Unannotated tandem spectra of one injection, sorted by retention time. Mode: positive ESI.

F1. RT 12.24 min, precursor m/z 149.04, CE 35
[121.19, 2] | [131.04, 6] | [133.00, 100]

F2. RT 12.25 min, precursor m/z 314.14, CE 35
[99.05, 5] | [117.11, 21] | [135.09, 100] | [250.44, 3] | [269.12, 3] | [271.31, 2]
[272.02, 4] | [272.89, 8] | [278.21, 11] | [278.88, 77] | [286.11, 4] | [295.14, 10]
[296.14, 22] | [296.82, 49]

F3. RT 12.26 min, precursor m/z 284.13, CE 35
[86.98, 25] | [104.98, 100] | [239.20, 12] | [243.04, 4] | [247.36, 2] | [265.83, 22]
[266.73, 60] | [268.06, 7]

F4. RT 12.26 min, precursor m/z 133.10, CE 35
[87.06, 100]

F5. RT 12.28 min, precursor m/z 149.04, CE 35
[107.07, 3] | [121.02, 4] | [131.16, 9] | [133.04, 100]

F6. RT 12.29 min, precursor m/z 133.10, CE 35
[86.32, 7] | [87.10, 100] | [88.12, 2]

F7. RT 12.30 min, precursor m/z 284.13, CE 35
[87.03, 22] | [105.01, 100] | [265.20, 3] | [265.81, 4] | [266.67, 54] | [268.07, 2]

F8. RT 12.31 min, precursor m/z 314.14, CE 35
[99.07, 4] | [114.02, 3] | [117.02, 22] | [134.97, 100] | [250.30, 3] | [268.99, 5]
[272.94, 9] | [278.26, 14] | [279.00, 76] | [286.06, 5] | [294.91, 3] | [295.89, 20]
[296.82, 59]

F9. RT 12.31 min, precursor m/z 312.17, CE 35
[114.14, 32] | [182.22, 13] | [266.13, 11] | [266.97, 42] | [271.00, 39] | [276.13, 11]
[284.10, 100] | [288.88, 11] | [291.32, 11] | [293.23, 14] | [294.02, 42] | [295.23, 12]
[297.11, 21] | [302.72, 15]

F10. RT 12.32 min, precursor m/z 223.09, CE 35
[177.06, 100] | [205.09, 10] | [207.01, 16]

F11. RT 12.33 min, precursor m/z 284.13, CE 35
[87.07, 22] | [105.03, 100] | [265.47, 6] | [266.69, 48]

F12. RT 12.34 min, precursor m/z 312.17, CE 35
[114.09, 28] | [131.26, 11] | [163.08, 12] | [181.21, 25] | [194.17, 12] | [267.00, 20]
[271.00, 24] | [284.05, 100] | [293.23, 18] | [294.00, 47] | [295.08, 22] | [295.92, 11]
[296.93, 45] | [302.47, 15]

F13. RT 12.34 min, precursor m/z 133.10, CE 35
[87.11, 100]

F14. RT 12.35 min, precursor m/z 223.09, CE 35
[177.10, 100] | [205.10, 11] | [206.98, 23] | [207.96, 3]

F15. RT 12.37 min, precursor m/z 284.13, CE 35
[87.09, 20] | [105.11, 100] | [264.93, 3] | [265.61, 4] | [266.67, 50]

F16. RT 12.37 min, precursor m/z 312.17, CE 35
[114.05, 33] | [131.03, 8] | [163.18, 9] | [181.07, 20] | [189.16, 8] | [267.31, 12]
[271.06, 15] | [284.09, 100] | [293.30, 17] | [294.04, 52] | [295.44, 7] | [296.26, 11]
[297.06, 24] | [302.41, 8]

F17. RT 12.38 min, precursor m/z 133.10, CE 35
[87.06, 100]

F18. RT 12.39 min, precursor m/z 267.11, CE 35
[105.02, 12] | [119.17, 8] | [122.19, 34] | [124.10, 11] | [137.07, 7] | [139.12, 7]
[209.33, 13] | [221.20, 27] | [222.29, 10] | [237.18, 92] | [239.25, 71] | [249.14, 100]
[251.01, 31] | [252.10, 60]

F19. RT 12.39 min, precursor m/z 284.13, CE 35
[87.14, 21] | [88.07, 11] | [105.04, 100] | [106.12, 50] | [123.04, 3] | [223.12, 9]
[239.13, 6] | [240.99, 4] | [243.11, 6] | [243.94, 11] | [265.73, 4] | [267.05, 55]
[267.85, 58] | [269.05, 9]

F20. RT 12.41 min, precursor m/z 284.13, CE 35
[87.07, 20] | [105.04, 100] | [236.99, 2] | [265.05, 8] | [266.57, 67]

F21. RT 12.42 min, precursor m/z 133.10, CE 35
[87.11, 100]

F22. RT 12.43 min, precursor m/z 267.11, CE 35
[119.03, 8] | [122.04, 25] | [124.21, 13] | [137.13, 8] | [193.18, 7] | [209.23, 16]
[221.19, 17] | [225.96, 8] | [231.09, 6] | [237.13, 58] | [239.22, 58] | [249.12, 100]
[250.89, 29] | [252.02, 61]

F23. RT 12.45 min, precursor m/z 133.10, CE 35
[86.21, 8] | [87.10, 100] | [88.06, 3]

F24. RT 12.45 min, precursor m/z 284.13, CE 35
[87.12, 23] | [105.03, 100] | [238.04, 3] | [239.14, 6] | [265.28, 6] | [265.88, 10]
[266.64, 54] | [268.04, 3]

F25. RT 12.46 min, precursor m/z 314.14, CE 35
[117.12, 4] | [135.08, 53] | [250.28, 2] | [254.32, 2] | [272.95, 9] | [278.83, 28]
[286.11, 5] | [296.00, 34] | [296.85, 100]

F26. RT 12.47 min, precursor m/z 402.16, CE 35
[139.05, 6] | [187.02, 4] | [204.99, 100] | [222.18, 5] | [222.89, 11] | [331.09, 3]
[349.04, 4] | [360.79, 2] | [366.37, 10] | [367.11, 15] | [383.31, 4] | [384.18, 10]
[385.07, 33] | [387.15, 4]

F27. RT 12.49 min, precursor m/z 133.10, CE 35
[86.19, 7] | [87.14, 100] | [88.18, 4]

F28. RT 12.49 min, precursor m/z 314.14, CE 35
[114.15, 2] | [117.14, 3] | [135.00, 52] | [250.12, 8] | [254.37, 7] | [269.35, 3]
[272.87, 12] | [278.81, 27] | [286.07, 9] | [296.12, 53] | [296.96, 100] | [299.01, 4]
[305.05, 3] | [308.71, 3]

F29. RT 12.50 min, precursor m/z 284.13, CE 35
[87.12, 17] | [105.02, 100] | [135.11, 7] | [237.98, 7] | [239.07, 17] | [242.98, 8]
[248.27, 5] | [255.89, 5] | [265.45, 7] | [266.14, 33] | [266.87, 61] | [268.00, 13]
[269.32, 6] | [274.60, 4]

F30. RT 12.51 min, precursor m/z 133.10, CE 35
[87.11, 23] | [88.08, 100]

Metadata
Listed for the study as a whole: Physcomitrium patens, blank sample
Instrument: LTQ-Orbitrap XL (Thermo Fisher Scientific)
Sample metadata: strain: Gransden; tissue: gametophore; organism: Physcomitrium patens
Dataset: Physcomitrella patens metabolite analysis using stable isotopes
